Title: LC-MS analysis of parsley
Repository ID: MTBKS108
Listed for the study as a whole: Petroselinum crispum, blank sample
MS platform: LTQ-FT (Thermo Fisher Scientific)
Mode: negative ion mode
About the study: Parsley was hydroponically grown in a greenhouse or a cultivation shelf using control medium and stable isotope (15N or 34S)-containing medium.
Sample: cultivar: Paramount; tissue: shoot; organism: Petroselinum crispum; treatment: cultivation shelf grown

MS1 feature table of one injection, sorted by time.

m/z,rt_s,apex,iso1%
1009.3208,2789,1.6e5,51
639.1553,2793,3.6e6,24
593.1505,2793,2.9e6,25
1233.3127,2793,2.7e6,55
1187.3119,2793,1.9e6,61
656.1463,2796,1.7e5,25
727.1725,2796,1.4e5,35
465.1978,2803,5.5e5,21
491.2134,2805,1.6e5,24
417.2131,2805,1.3e5,22
613.2139,2805,1.3e5,30
533.0937,2810,1.3e5,22
489.1978,2812,1.4e5,24
1243.3025,2813,2.5e5,63
609.1461,2813,2.0e5,29
649.1396,2819,3.1e6,25
605.1513,2819,4.7e5,33
591.2658,2823,1.3e5,26
661.2510,2827,1.4e5,29
577.2868,2827,1.3e5,29
417.1766,2836,2.2e5,17
831.3295,2836,1.4e5,34
415.1609,2836,1.3e5,22
431.0982,2842,5.6e5,19
491.2133,2843,3.1e5,19
735.2136,2847,2.0e5,35
677.2822,2849,3.2e5,39
899.3200,2849,2.1e5,41
913.4296,2849,1.5e5,43
1145.5062,2853,2.1e5,62
467.2130,2856,4.2e6,18
935.4335,2856,3.5e6,41
607.1669,2856,1.4e5,25
1117.3621,2858,2.6e6,49
651.1555,2858,2.3e6,26
883.3824,2858,1.5e5,51
605.1511,2860,2.3e6,27
719.1826,2860,1.5e5,41
883.2520,2863,2.5e5,85
1208.3280,2863,2.3e5,116
1300.7948,2865,3.4e5,21
1065.3112,2865,2.1e5,-
976.2218,2866,2.3e5,-
843.1052,2875,1.5e5,-
519.2152,2875,1.3e5,31
517.7190,2875,1.3e5,-
964.8382,2875,1.3e5,-
1299.2892,2877,7.8e6,65
1299.7920,2877,7.7e5,-
974.2147,2892,2.7e6,104
649.1395,2894,1.5e7,25
652.1587,2896,1.6e5,-
999.2992,2896,1.3e5,48
1065.3111,2898,3.7e5,54
989.2219,2902,7.2e5,106
1314.2958,2902,2.4e5,141
1329.3014,2904,2.1e6,68
1329.8045,2904,3.5e5,36
1095.3221,2904,1.7e5,57
1004.2276,2907,6.3e5,86
596.2141,2907,2.6e5,30
1359.3100,2909,3.5e6,70
1344.3093,2909,2.5e5,146
1359.8162,2909,1.5e5,50
1276.3762,2909,1.4e5,71
635.1617,2911,1.1e6,27
1077.2758,2917,3.4e5,50
491.2136,2917,1.4e5,-
1362.3217,2919,3.3e5,27
873.3404,2919,1.9e5,46
427.1246,2924,2.5e5,-
855.2557,2926,3.9e6,36
383.1347,2926,1.0e6,18
1107.2821,2928,4.3e6,49
1019.2326,2932,2.9e5,104
679.1501,2936,1.1e7,27
1105.4161,2939,6.8e5,63
677.2810,2944,4.6e6,29
1357.4426,2944,3.5e5,70
1329.3030,2949,1.7e5,82
640.2037,2951,1.5e5,40
1415.3024,2953,2.3e5,74
491.2134,2954,3.1e5,21
511.1459,2956,2.1e5,29
735.1399,2962,6.8e6,31
647.1614,2962,4.9e5,29
675.2671,2962,1.5e5,35
650.1440,2965,2.5e5,-
605.1516,2969,1.8e5,29
649.1402,2973,9.4e5,-
709.1986,2973,1.5e5,35
821.2140,2977,5.1e5,36
493.2287,2979,1.2e6,19
447.2237,2979,1.7e5,24
1097.3737,2979,1.3e5,54
467.2135,2980,1.7e5,25
613.2501,2994,2.8e5,30
269.0455,2996,1.6e5,-
935.2841,2998,1.4e5,41
269.0456,3005,3.4e5,16
1167.2497,3005,2.2e5,54
1035.2025,3007,5.1e6,47
517.0985,3007,1.6e6,-
473.1089,3007,8.8e5,21
563.1043,3007,6.5e5,24
776.1519,3007,3.6e5,71
1253.2520,3007,1.3e5,70
611.2549,3011,2.2e6,22
1129.3638,3011,4.5e5,52
765.1519,3011,4.0e5,32
1071.3205,3011,2.3e5,48
965.3321,3013,1.5e5,51
553.2137,3017,8.0e5,24
509.2241,3017,1.4e5,25
493.2286,3031,1.6e6,19
469.2290,3033,2.8e5,18
1011.3360,3033,1.9e5,42
987.4666,3033,1.6e5,48
635.2551,3037,7.7e5,27
677.1717,3037,2.5e5,29
735.1770,3039,4.8e5,30
1065.2174,3039,2.2e5,49
481.2292,3050,1.4e5,22
675.2661,3052,9.4e5,34
613.2500,3052,2.7e5,28
591.1929,3058,3.4e5,21
547.1086,3063,1.9e6,21
1095.2263,3063,1.2e6,55
503.1196,3063,3.7e5,23
1197.2598,3063,1.7e5,55
469.2289,3073,4.3e5,18
855.1991,3081,1.4e5,44
483.2447,3089,1.8e5,23
493.2285,3096,1.6e6,19
447.2236,3096,2.2e5,-
917.4601,3099,2.2e5,50
971.3411,3103,2.4e5,54
459.2003,3103,1.3e5,25
557.2451,3103,1.3e5,23
469.2284,3105,1.4e7,17
423.2231,3105,3.6e6,16
893.4595,3105,1.2e6,41
1173.4258,3105,7.4e5,58
486.2193,3105,5.2e5,21
651.1564,3105,1.6e5,26
749.1932,3107,4.2e5,35
1073.3737,3107,3.5e5,51
1115.3841,3107,1.9e5,57
469.2224,3107,1.8e5,8
1003.4610,3114,4.5e5,47
821.3812,3114,2.3e5,42
579.2291,3117,1.2e6,23
535.2396,3117,1.7e5,26
493.2287,3121,8.6e5,21
447.2236,3121,1.4e5,22
719.2180,3123,1.1e6,30
693.1662,3128,4.9e5,28
637.2709,3134,3.7e5,28
649.1402,3141,3.2e5,-
825.1871,3143,5.3e5,35
791.2040,3145,1.6e5,40
531.1806,3154,1.5e5,23
795.1773,3157,3.5e5,40
847.2301,3164,1.5e5,42
639.2501,3166,1.6e5,31
493.2288,3170,2.8e5,21
625.2709,3177,1.6e5,27
1019.3035,3191,4.0e5,46
633.1456,3197,2.6e5,28
469.2288,3201,2.8e5,19
573.2552,3203,1.5e5,30
573.1248,3214,2.5e5,26
483.2447,3228,2.3e5,22
761.2296,3236,2.5e5,36
805.2179,3238,3.9e6,38
541.2502,3240,1.3e5,24
507.1871,3258,1.7e5,29
471.1294,3267,3.9e5,23
623.1398,3269,4.5e5,29
949.3346,3269,1.8e5,46
835.2297,3278,2.4e5,39
659.2717,3278,1.3e5,33
437.2390,3284,1.6e5,22
483.2442,3286,9.1e5,18
555.2654,3297,8.8e5,23
1067.4002,3303,1.5e5,56
699.2502,3305,1.3e5,32
557.1293,3312,8.8e6,25
615.1710,3312,1.4e6,27
1115.2681,3312,1.3e6,57
1173.3111,3312,3.2e5,58
577.2867,3312,1.4e5,27
513.1404,3314,4.2e5,25
949.3358,3314,2.7e5,46
995.3780,3323,3.5e5,50
1029.2691,3323,3.1e5,47
483.2447,3327,4.4e5,19
471.1296,3327,4.0e5,23
555.2655,3338,4.0e5,25
1015.3472,3351,4.3e5,56
615.1568,3355,1.5e5,52
615.1711,3358,3.0e7,31
1231.2924,3360,1.5e5,89
1231.3480,3362,1.5e7,65
1087.3125,3362,1.0e6,58
471.1302,3364,5.7e5,26
1029.2713,3368,1.2e6,-
1173.2621,3368,5.5e5,-
1031.2776,3368,2.3e5,23
1173.3082,3370,1.8e7,60
1423.3656,3372,1.4e5,159
843.1052,3375,2.1e5,-
562.9551,3375,1.6e5,-
516.9778,3375,1.5e5,-
1124.1283,3375,1.4e5,-
677.0252,3375,1.4e5,-
1030.2749,3377,6.7e5,-
519.2145,3377,2.1e5,26
517.7212,3377,1.9e5,-
964.8357,3377,1.8e5,-
562.0761,3377,1.8e5,-
750.2105,3377,1.7e5,-
614.7432,3377,1.7e5,-
223.0607,3377,1.6e5,-
962.2570,3377,1.5e5,-
612.6511,3377,1.5e5,-
967.4285,3377,1.3e5,-
747.0969,3377,1.3e5,-
513.1409,3380,1.9e6,-
559.1367,3380,1.3e6,-
1115.1686,3380,2.6e5,44
557.1300,3382,3.7e7,-
1115.2224,3382,2.6e6,44
1396.3504,3382,2.2e5,-
1115.2661,3385,6.5e7,60
1115.7736,3387,6.7e5,36
836.7034,3387,5.5e5,58
1396.8510,3387,1.3e5,-
1394.3440,3390,6.2e5,147
514.1444,3390,4.3e5,-
1115.3229,3390,2.4e5,63
560.1383,3390,2.0e5,18
1115.1365,3390,1.3e5,21
1120.6296,3390,1.3e5,-
836.2016,3394,5.8e5,-
557.1430,3397,2.0e5,-
1029.2696,3407,2.0e5,53
471.1295,3418,5.6e5,21
831.2344,3420,5.9e5,37
615.1715,3457,2.1e5,29
471.1290,3475,2.3e6,21
943.2663,3475,4.5e5,48
577.2290,3490,2.0e5,28
689.2080,3492,1.9e5,31
733.1965,3494,1.1e6,31
661.2869,3496,4.6e5,32
615.1708,3517,7.0e5,28
663.2287,3517,1.6e5,29
557.1292,3547,1.1e6,25
643.2768,3549,1.7e5,34
513.1399,3555,2.1e5,-
1115.2676,3585,1.5e5,58
643.2760,3611,3.0e6,35
807.4017,3633,1.3e5,39
855.3858,3683,1.4e5,38
329.2331,3710,1.9e5,16
693.3321,3903,7.9e5,27
721.3636,4295,1.9e6,35
548.2713,4364,1.5e5,23
531.2803,4367,3.1e6,25
251.0711,4369,3.0e5,7
737.3534,4373,1.8e5,40
721.3644,4378,2.8e5,34
252.0747,4380,2.1e5,-
251.0711,4387,2.2e6,11
503.1495,4387,1.0e6,28
251.0713,4412,1.4e5,-
531.2806,4432,1.8e5,23
727.2375,4525,8.3e5,36
723.3787,4551,5.5e5,30
723.3796,4639,1.4e5,30
533.2961,4644,4.0e5,25
562.3144,4692,1.7e5,26
476.2775,4712,5.6e5,20
699.3794,4739,1.5e6,33
476.2775,4794,8.8e5,18
559.3116,4829,5.9e5,26
699.3790,4850,3.9e5,28
709.2277,4907,1.3e5,38
431.2432,4948,1.0e6,22
564.3298,4972,7.4e5,24
431.2435,4996,2.1e5,24
452.2777,5055,6.4e5,18
564.3298,5080,1.3e6,25
561.3275,5135,1.6e5,27
685.3792,5318,1.7e5,34
540.3299,5597,4.4e5,23
513.3065,5634,3.2e5,26
679.4052,5668,3.1e5,35
725.4104,5673,3.5e5,37
737.4104,5714,2.3e5,34
919.5194,5936,3.5e5,55
544.9660,6025,3.3e5,9
807.4893,6074,3.5e5,46
807.4898,6115,2.3e5,45
491.3225,6117,1.9e5,20
481.2939,6117,1.4e5,20
563.3226,6127,1.5e5,28
847.5005,6144,1.5e5,-
605.2406,6146,1.3e5,36
453.2710,6156,1.3e5,17
953.5470,6262,2.1e6,54
970.5380,6262,1.7e5,56
943.5191,6264,2.5e5,50
763.4630,6295,3.1e5,44
265.1479,6295,1.3e5,-
